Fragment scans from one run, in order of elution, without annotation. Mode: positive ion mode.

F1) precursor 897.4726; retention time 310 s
+++ over 30%	507.4732; 897.4592
++ 5 to 30%	505.4901; 506.4683; 507.5053; 517.4873; 837.4349
+ up to 5%	173.1540

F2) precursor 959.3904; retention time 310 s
+++ over 30%	899.4937; 959.3980
++ 5 to 30%	627.1505; 627.2028; 899.4576; 900.4590
+ up to 5%	896.4865

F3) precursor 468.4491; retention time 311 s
+++ over 30%	59.0647; 283.1758
++ 5 to 30%	88.1198; 89.0618; 133.0860; 177.1132; 450.4275; 450.4494

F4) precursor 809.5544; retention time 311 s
+++ over 30%	624.5056
++ 5 to 30%	549.5407; 567.5530; 623.5065; 668.5222; 729.6021
+ up to 5%	184.0731; 566.5441; 711.5925

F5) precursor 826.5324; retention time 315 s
+++ over 30%	313.2741; 549.4827; 746.5726; 826.5265
++ 5 to 30%	184.0737; 311.2588; 391.2880; 436.3422; 456.2004; 457.1931; 567.4908; 643.4697; 711.5951; 728.5940; 729.5713; 739.4165; 739.4512; 808.5595; 808.5920; 809.5475
+ up to 5%	767.4591; 768.5817

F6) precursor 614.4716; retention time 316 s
+++ over 30%	555.3948; 614.4725
++ 5 to 30%	563.3468
+ up to 5%	104.1080; 281.0148; 281.0391; 328.2903; 357.0629; 489.0363; 511.3492; 579.3529; 579.3767

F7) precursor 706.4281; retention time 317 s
+++ over 30%	706.4358
++ 5 to 30%	184.0733; 531.3038
+ up to 5%	104.1092; 187.0732; 543.3078; 587.3092; 587.3417; 590.3557; 590.3814; 646.3807; 646.4212

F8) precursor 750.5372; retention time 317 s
+++ over 30%	330.2796; 750.5437
++ 5 to 30%	146.9824; 184.0755; 565.5052; 565.5314; 567.4354; 646.4266; 691.4048; 691.4321
+ up to 5%	163.0709; 563.5093

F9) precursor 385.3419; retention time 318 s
+++ over 30%	385.3432
++ 5 to 30%	59.0618; 88.1107; 213.1641; 256.1394; 367.3206; 368.3566; 368.3918
+ up to 5%	161.1337

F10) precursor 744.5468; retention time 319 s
+++ over 30%	308.2939; 339.2905; 388.2600; 726.5499; 726.5823
++ 5 to 30%	184.0732; 264.2737; 306.2763; 307.2790; 309.3051; 311.2679; 337.2791; 353.3600; 515.4120; 564.5286; 585.4976; 585.5314; 629.5286; 726.5098; 727.5176; 727.5466; 727.5789

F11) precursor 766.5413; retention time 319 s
+++ over 30%	623.4985; 766.5470
++ 5 to 30%	184.0749; 575.5046; 577.5009; 625.5203; 679.5075; 706.4125; 749.4962
+ up to 5%	337.2721; 339.2862; 576.5054; 577.5316; 749.5356

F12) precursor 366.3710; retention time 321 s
+++ over 30%	279.0928; 366.3732
++ 5 to 30%	88.1133; 201.0473; 223.1111; 331.3407; 349.3458
+ up to 5%	83.0922; 97.1032; 219.2154; 226.2187; 279.1826

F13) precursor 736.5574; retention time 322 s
+++ over 30%	595.4686; 678.5023; 736.5620
++ 5 to 30%	184.0736

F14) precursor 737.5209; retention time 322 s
+++ over 30%	679.5092
++ 5 to 30%	184.0724; 596.4732; 596.4957; 678.5098
+ up to 5%	185.0757

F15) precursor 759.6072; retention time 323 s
+++ over 30%	184.0724; 701.5591
++ 5 to 30%	185.0767; 618.5140; 654.5316
+ up to 5%	264.2681; 672.5562

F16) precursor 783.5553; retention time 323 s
+++ over 30%	184.0722; 723.5298
++ 5 to 30%	185.0640; 207.9971; 413.2634; 642.5105; 642.5318; 664.4693; 765.5376
+ up to 5%	393.3000

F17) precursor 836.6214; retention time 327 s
+++ over 30%	651.5320; 836.6179
++ 5 to 30%	778.5359

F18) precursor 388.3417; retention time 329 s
+++ over 30%	267.2682; 284.2984; 344.3173
++ 5 to 30%	111.0443; 129.0600; 151.1438; 259.1919; 371.2313; 371.3215; 388.3424
+ up to 5%	83.0518; 86.0958; 88.1191; 89.0619; 123.1187; 241.1782; 355.0712

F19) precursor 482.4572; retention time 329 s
+++ over 30%	264.2708; 464.4483
++ 5 to 30%	88.1143; 252.2670; 282.2760; 283.1775; 383.3295; 464.4741; 482.4587
+ up to 5%	100.1116

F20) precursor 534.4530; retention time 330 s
+++ over 30%	88.1135; 461.4243; 534.4569
++ 5 to 30%	143.1224; 144.1149; 394.3639; 395.3596; 411.0943; 439.1143; 451.2494
+ up to 5%	123.1176; 460.4084

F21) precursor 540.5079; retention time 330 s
+++ over 30%	59.0635; 59.0717; 271.1425
++ 5 to 30%	85.0246; 88.1151; 133.0855; 327.1993; 522.4799

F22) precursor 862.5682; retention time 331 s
+++ over 30%	677.5476; 862.5582
++ 5 to 30%	804.5452
+ up to 5%	339.2957

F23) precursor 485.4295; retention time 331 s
+++ over 30%	485.4262
++ 5 to 30%	59.0644; 88.1145

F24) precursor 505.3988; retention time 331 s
+++ over 30%	59.0622; 505.3914
+ up to 5%	366.3484

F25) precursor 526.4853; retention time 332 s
+++ over 30%	100.1140; 526.4872
++ 5 to 30%	327.1930
+ up to 5%	88.1178; 327.2147

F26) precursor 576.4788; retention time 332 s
+++ over 30%	227.2015; 576.4868
++ 5 to 30%	542.8992; 559.3906
+ up to 5%	177.1108; 255.2274

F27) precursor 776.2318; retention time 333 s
+++ over 30%	355.0739; 371.1003; 429.0906; 445.1163; 591.5203; 717.4431; 741.1965; 776.2400
++ 5 to 30%	184.0745; 223.0610; 281.0479; 281.0623; 297.0775; 341.0266; 385.2686; 503.1052; 519.1429; 589.5219; 590.5062; 590.5341; 593.4556; 741.2130

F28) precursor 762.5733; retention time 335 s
+++ over 30%	577.5172
++ 5 to 30%	621.4855; 704.5200

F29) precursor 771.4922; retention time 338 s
+++ over 30%	339.2880; 340.2921
++ 5 to 30%	195.0040; 334.2759; 335.2944; 337.2729; 338.2770; 432.2460; 432.2571; 433.2521; 507.2884; 519.4725; 573.5284; 577.5027; 586.5268; 591.5486; 600.5082; 630.5623; 645.4928; 711.4496; 753.6089
+ up to 5%	386.2454

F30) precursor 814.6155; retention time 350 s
+++ over 30%	629.5435
++ 5 to 30%	627.5309; 628.5371; 756.5537
+ up to 5%	184.0738; 342.3090; 673.5122

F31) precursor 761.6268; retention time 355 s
+++ over 30%	184.0741; 703.5761
+ up to 5%	576.5088; 604.5403; 620.5491

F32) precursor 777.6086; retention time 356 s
+++ over 30%	592.5375
++ 5 to 30%	591.5350

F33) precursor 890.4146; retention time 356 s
+++ over 30%	613.5514; 630.5529; 873.3857
++ 5 to 30%	629.5505; 705.5798; 872.3839; 873.5865; 890.4073
+ up to 5%	755.3060

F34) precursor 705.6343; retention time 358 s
+++ over 30%	184.0736; 185.0765
++ 5 to 30%	186.0778; 687.5680
+ up to 5%	124.9999

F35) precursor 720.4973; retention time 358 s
+++ over 30%	577.5182
++ 5 to 30%	184.0733; 185.0760; 385.2725; 579.4827; 579.5286; 622.4901; 703.5212
+ up to 5%	336.2260

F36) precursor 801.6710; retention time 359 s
+++ over 30%	591.5327; 603.5344; 801.6649
++ 5 to 30%	184.0732; 408.9717; 457.2024; 543.1738; 555.1740; 588.5368; 592.5372; 604.5359; 616.5345; 621.5920; 629.5493; 630.2062; 639.6122; 727.4569; 739.4595; 783.6506
+ up to 5%	459.2163; 573.4953; 728.4510

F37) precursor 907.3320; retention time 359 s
+++ over 30%	630.5522
++ 5 to 30%	629.5493; 890.5816; 907.3295

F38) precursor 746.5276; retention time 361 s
+++ over 30%	339.2903; 746.5253
++ 5 to 30%	184.0735; 310.2745; 362.2451; 385.2737; 605.4915
+ up to 5%	185.0764; 264.2680; 311.2595; 408.2510; 506.2879; 508.2835; 561.5222; 728.5116

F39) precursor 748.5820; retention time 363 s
+++ over 30%	748.5737
++ 5 to 30%	184.0737; 563.5372
+ up to 5%	339.2889; 363.2504; 385.2816; 386.2773; 387.2864; 607.5084

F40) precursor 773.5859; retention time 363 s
+++ over 30%	339.2899; 340.2928
++ 5 to 30%	184.0734; 336.2887; 337.2946; 385.2727; 386.2732; 388.2621; 434.2649; 435.2711; 507.2941; 588.5435; 632.5052; 755.5462
+ up to 5%	389.2632; 506.2880

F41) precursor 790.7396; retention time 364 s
+++ over 30%	184.0743; 369.3517; 605.5411; 649.5192; 732.5510
++ 5 to 30%	404.3900; 603.5389; 604.5389; 707.5402
+ up to 5%	788.0419

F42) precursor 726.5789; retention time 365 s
+++ over 30%	546.5224; 708.5761
++ 5 to 30%	262.2537; 264.2697; 528.5148; 585.4891; 611.5380; 709.5245
+ up to 5%	250.2537; 450.2764; 516.5234; 530.5276; 564.5311; 600.5043; 667.4736

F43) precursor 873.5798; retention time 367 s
+++ over 30%	613.5566
+ up to 5%	813.5007

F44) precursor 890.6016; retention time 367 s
+++ over 30%	613.5535; 705.5779; 890.5889
++ 5 to 30%	792.6595; 873.5822
+ up to 5%	630.5532; 790.6510; 832.5803

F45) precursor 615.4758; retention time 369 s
+++ over 30%	485.4140; 597.4655; 615.4767
++ 5 to 30%	408.3835
+ up to 5%	149.0756

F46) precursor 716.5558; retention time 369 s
+++ over 30%	575.5021; 716.5491
++ 5 to 30%	184.0736; 601.5166

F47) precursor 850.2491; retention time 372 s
+++ over 30%	355.0697; 371.1018; 850.2512
++ 5 to 30%	184.0730; 185.0758; 266.9995; 281.0494; 341.0174; 429.0858; 445.1210; 579.5328; 605.5515; 606.5481; 665.5479; 732.5573; 733.5595; 752.6525; 791.5710; 792.5842; 815.2200; 832.6711
+ up to 5%	519.1414

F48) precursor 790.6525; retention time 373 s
+++ over 30%	605.5485
++ 5 to 30%	352.2850; 606.9703; 607.1642; 607.5323; 732.5530
+ up to 5%	265.2530; 339.2904; 341.3058; 603.6224; 606.5801; 649.5179

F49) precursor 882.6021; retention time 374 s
+++ over 30%	882.5987
++ 5 to 30%	184.0739; 605.5523
+ up to 5%	623.6150; 639.6060; 640.6165; 697.5171; 765.6666; 785.6828; 802.6595; 865.5817; 865.6263

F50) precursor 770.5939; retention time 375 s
+++ over 30%	184.0735; 573.4858; 581.5363; 591.4968; 627.5306
++ 5 to 30%	311.2607; 313.2733; 335.2575; 337.2744; 339.2867; 341.3022; 579.5389; 580.5434; 629.5444; 753.5429
+ up to 5%	261.2226; 309.2444; 629.5157; 768.1034

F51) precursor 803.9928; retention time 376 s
+++ over 30%	184.0730; 605.5491; 745.4719
++ 5 to 30%	413.2769; 603.5322; 604.5399; 606.5314; 618.5388; 618.5638; 619.5444; 621.4651; 621.4896; 623.6064; 758.5585; 758.5793; 782.5661; 783.5607; 784.5584; 786.5530; 801.9813
+ up to 5%	575.4887; 716.5234

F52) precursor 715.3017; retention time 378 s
+++ over 30%	264.2687; 535.5286; 574.4908; 574.5080; 575.4885; 600.5062; 697.5799
++ 5 to 30%	184.0730; 250.2536; 265.2708; 517.5137; 534.5140; 553.5562; 575.5109; 599.5215; 696.5701; 696.5988; 697.5393; 698.4790; 698.5055
+ up to 5%	184.0947; 265.2862

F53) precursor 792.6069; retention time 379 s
+++ over 30%	607.5545
++ 5 to 30%	605.5483; 606.5521; 651.5242

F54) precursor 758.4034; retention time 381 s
+++ over 30%	184.0733
++ 5 to 30%	125.0002; 184.9623; 496.3398; 756.1495
+ up to 5%	86.0982; 184.8565; 185.1682; 575.5025

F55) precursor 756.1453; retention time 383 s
+++ over 30%	184.0738; 576.5330; 738.5889
++ 5 to 30%	262.2501; 476.3038; 546.5292; 558.5049; 558.5272; 558.5415; 560.5468; 720.5612; 724.5030; 732.5756; 753.5879; 754.5426; 754.5775
+ up to 5%	125.0011; 615.5511; 696.4605; 724.5380; 732.5444; 754.1536

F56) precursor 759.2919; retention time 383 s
+++ over 30%	184.0735; 185.0761
++ 5 to 30%	125.0002; 757.1506

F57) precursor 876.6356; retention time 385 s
+++ over 30%	778.6545
++ 5 to 30%	184.0762; 262.2528; 264.2693; 573.5271; 598.6011; 616.6013; 634.6135; 759.5714; 796.6643; 840.5701
+ up to 5%	691.5709; 758.5746; 858.5948; 858.6255

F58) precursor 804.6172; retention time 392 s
+++ over 30%	619.5638; 746.5670
++ 5 to 30%	184.0735; 605.5497

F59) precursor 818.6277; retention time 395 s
+++ over 30%	184.0733; 760.5848
++ 5 to 30%	633.5737; 677.5478; 731.6071

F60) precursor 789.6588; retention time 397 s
+++ over 30%	604.5366; 731.6042
++ 5 to 30%	184.0736; 603.5332; 772.6050
+ up to 5%	754.6241

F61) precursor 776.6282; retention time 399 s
+++ over 30%	385.2744; 386.2780; 387.2821; 390.2777; 391.2812; 591.5703; 635.5347
++ 5 to 30%	184.0737; 392.2846; 509.2877; 510.2900; 634.5270; 718.5729; 758.5401
+ up to 5%	293.3044; 339.2907; 340.2951; 389.3047; 633.5239; 774.0729

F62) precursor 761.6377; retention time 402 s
+++ over 30%	184.0733; 185.0753
++ 5 to 30%	125.0004; 184.8572; 184.9619; 759.1600
+ up to 5%	86.0982; 496.3393; 497.3427

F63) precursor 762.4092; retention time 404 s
+++ over 30%	184.0732; 185.0759
++ 5 to 30%	125.0001; 186.0777; 760.1580

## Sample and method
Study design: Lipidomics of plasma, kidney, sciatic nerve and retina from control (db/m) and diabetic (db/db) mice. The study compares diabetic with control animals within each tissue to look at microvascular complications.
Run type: pooled QC
Project: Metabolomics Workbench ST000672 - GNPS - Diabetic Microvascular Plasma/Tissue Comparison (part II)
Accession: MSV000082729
